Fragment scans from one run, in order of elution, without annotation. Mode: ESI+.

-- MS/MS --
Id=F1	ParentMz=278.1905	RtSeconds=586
peak_mz;Rel. Int.
91.0531;35
117.0690;21
135.1145;21
155.0984;21
187.1430;32
192.0959;53
199.8929;19
203.0900;34
204.0941;24
204.1367;45
217.1036;26
223.1053;31
233.1323;24
278.1943;100

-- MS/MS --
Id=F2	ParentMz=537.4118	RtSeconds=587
peak_mz;Rel. Int.
97.0992;9
184.8961;9
216.9281;8
242.8455;7
247.1300;8
300.2881;8
301.7229;8
322.8437;10
352.8090;8
353.8516;8
380.9468;7
465.7805;7
494.4214;8
537.4114;100

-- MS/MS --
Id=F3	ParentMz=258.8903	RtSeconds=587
peak_mz;Rel. Int.
90.9755;100
124.0932;21
125.0340;13
159.0926;17
190.0179;27
190.9044;28
202.1366;24
253.9201;23

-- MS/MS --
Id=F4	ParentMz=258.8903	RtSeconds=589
peak_mz;Rel. Int.
80.9475;27
88.9392;24
90.9771;100
125.0297;18
158.9600;8
164.1651;2
193.0748;15
199.1212;25
219.0887;20
228.1433;17
257.1682;12

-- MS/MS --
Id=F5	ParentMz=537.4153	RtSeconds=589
peak_mz;Rel. Int.
137.0954;38
149.0196;34
158.9600;29
184.8850;29
186.8907;30
190.9153;34
232.8970;34
264.2716;31
282.2719;29
342.7812;34
361.7713;34
369.8929;29
508.4799;32
537.4169;100

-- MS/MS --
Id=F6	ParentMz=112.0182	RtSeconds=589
peak_mz;Rel. Int.
109.0196;73
109.9328;36
110.0141;100

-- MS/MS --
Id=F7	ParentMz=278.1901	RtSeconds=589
peak_mz;Rel. Int.
90.9737;29
105.0678;30
129.0651;15
155.0839;32
177.0683;23
203.0820;24
216.0947;16
218.9240;24
219.8780;21
233.1281;55
235.2816;8
242.8489;21
254.9034;18
278.1928;100

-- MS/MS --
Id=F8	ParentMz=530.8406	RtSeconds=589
peak_mz;Rel. Int.
136.9046;37
190.0126;35
190.0318;26
190.9125;41
199.1632;32
222.9188;34
226.9480;100
246.8367;30
252.8698;31
283.0167;32
294.0891;26
365.1254;36
392.9522;31
462.8683;28

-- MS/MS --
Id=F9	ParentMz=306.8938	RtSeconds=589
peak_mz;Rel. Int.
80.9470;53
90.9749;100
140.9111;45
158.9926;47
161.9667;43
182.8713;41
190.9016;41
205.1297;43
249.1376;44
250.0988;47
262.8999;48
305.1503;54
305.2002;31
305.3009;35

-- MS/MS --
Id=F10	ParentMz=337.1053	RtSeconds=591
peak_mz;Rel. Int.
158.9650;21
200.9572;29
271.9338;21
291.2527;37
293.2204;41
301.8063;22
335.1794;31
337.1031;100

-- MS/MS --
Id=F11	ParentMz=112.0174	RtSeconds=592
peak_mz;Rel. Int.
88.0117;85
100.0154;100
106.0102;98
110.1288;31

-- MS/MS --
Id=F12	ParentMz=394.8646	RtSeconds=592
peak_mz;Rel. Int.
90.9774;23
158.9653;100
184.8903;17
185.8918;23
226.9503;85
227.9571;23
228.9517;29
258.0137;34
282.8160;38
282.8882;20
298.8880;31
346.7973;11
347.7791;31

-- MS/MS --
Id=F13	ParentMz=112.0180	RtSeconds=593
peak_mz;Rel. Int.
83.0645;44
97.0073;40
98.0104;59
100.0110;100
101.0107;40
106.0122;36
107.0895;18
108.0090;46
108.8847;24
109.0163;58
110.0265;38

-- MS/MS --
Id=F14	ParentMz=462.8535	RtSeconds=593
peak_mz;Rel. Int.
90.9750;49
128.1565;32
158.9626;36
175.0188;39
184.8903;34
186.9069;26
214.2138;24
224.1671;39
226.9507;100
233.0850;27
296.8636;31
395.1342;24
438.7854;24
448.4195;27

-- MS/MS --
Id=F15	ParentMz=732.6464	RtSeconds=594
peak_mz;Rel. Int.
163.1452;43
191.1322;38
206.8930;39
226.9506;100
291.9926;36
355.8591;47
410.8571;39
430.9145;35
464.8975;35
468.7072;36
567.4205;40
590.6004;41
600.8577;38
730.5154;39

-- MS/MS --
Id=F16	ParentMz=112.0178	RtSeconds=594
peak_mz;Rel. Int.
95.8828;35
98.0062;69
100.0121;91
100.0620;28
106.0143;74
107.0176;36
109.0217;68
110.0204;100

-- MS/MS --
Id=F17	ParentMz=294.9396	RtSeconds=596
peak_mz;Rel. Int.
90.9780;49
92.9793;12
158.9632;29
159.0051;13
159.9692;8
160.9664;10
193.0307;7
193.8740;15
193.9460;10
214.1412;20
221.1445;10
226.9517;100
238.0923;12
293.2272;18

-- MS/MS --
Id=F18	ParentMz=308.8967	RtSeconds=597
peak_mz;Rel. Int.
135.1031;48
158.9572;53
161.9715;47
204.0319;47
207.1302;52
218.8656;54
219.8777;49
230.2557;56
230.9380;49
258.8631;71
260.8796;100
262.8544;65
264.8676;56
286.9286;83

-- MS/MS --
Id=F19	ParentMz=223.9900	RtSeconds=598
peak_mz;Rel. Int.
98.9671;25
114.9553;33
143.9584;57
143.9763;42
155.9762;35
156.9846;40
157.9888;25
161.9698;100
163.9663;25
179.9815;28
182.9598;28
184.9867;94
200.8752;26
200.9731;92

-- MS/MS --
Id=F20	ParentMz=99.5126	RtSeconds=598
peak_mz;Rel. Int.
76.9311;10
79.0165;42
80.9581;11
87.0027;32
88.0042;41
88.0228;100
89.0019;9
92.9504;9
97.0096;87
97.0282;27
97.0482;8
98.0058;47

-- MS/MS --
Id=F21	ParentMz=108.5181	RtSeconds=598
peak_mz;Rel. Int.
77.0026;13
79.0006;16
86.0052;13
87.0016;30
88.0046;15
89.0009;13
90.9464;21
95.0106;15
96.0083;19
97.0091;16
97.0287;13
98.0134;100
100.0152;20
106.0160;16

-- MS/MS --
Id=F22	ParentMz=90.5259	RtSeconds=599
peak_mz;Rel. Int.
79.0167;67
88.0030;14
88.0231;100
89.0009;5
89.0216;6

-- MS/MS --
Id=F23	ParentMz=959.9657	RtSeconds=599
peak_mz;Rel. Int.
247.9181;16
250.9352;22
388.8403;22
403.7473;19
647.6266;21
748.5328;21
803.1434;23
827.2999;21
837.4746;16
856.9277;16
880.0391;18
911.6446;16
932.5187;19
959.9672;100

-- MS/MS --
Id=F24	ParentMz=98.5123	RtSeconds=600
peak_mz;Rel. Int.
79.0166;10
82.0115;9
86.0053;8
87.0032;100
88.0037;27
88.0228;68
89.0610;8
90.0072;8
95.0106;12
96.0095;84
97.0106;29

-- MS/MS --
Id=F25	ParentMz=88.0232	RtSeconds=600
peak_mz;Rel. Int.
78.0020;100
79.0192;91
79.0643;6

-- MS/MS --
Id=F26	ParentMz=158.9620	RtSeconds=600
peak_mz;Rel. Int.
90.9489;26
97.9697;100
111.9689;17
113.9629;96
115.9790;18
117.9592;49
120.9685;20
125.0562;17
131.9738;97
135.9699;27
140.9652;23
141.9614;76
146.9596;34
149.9600;22

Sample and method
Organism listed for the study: Homo sapiens
Acquired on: maXis
Preparation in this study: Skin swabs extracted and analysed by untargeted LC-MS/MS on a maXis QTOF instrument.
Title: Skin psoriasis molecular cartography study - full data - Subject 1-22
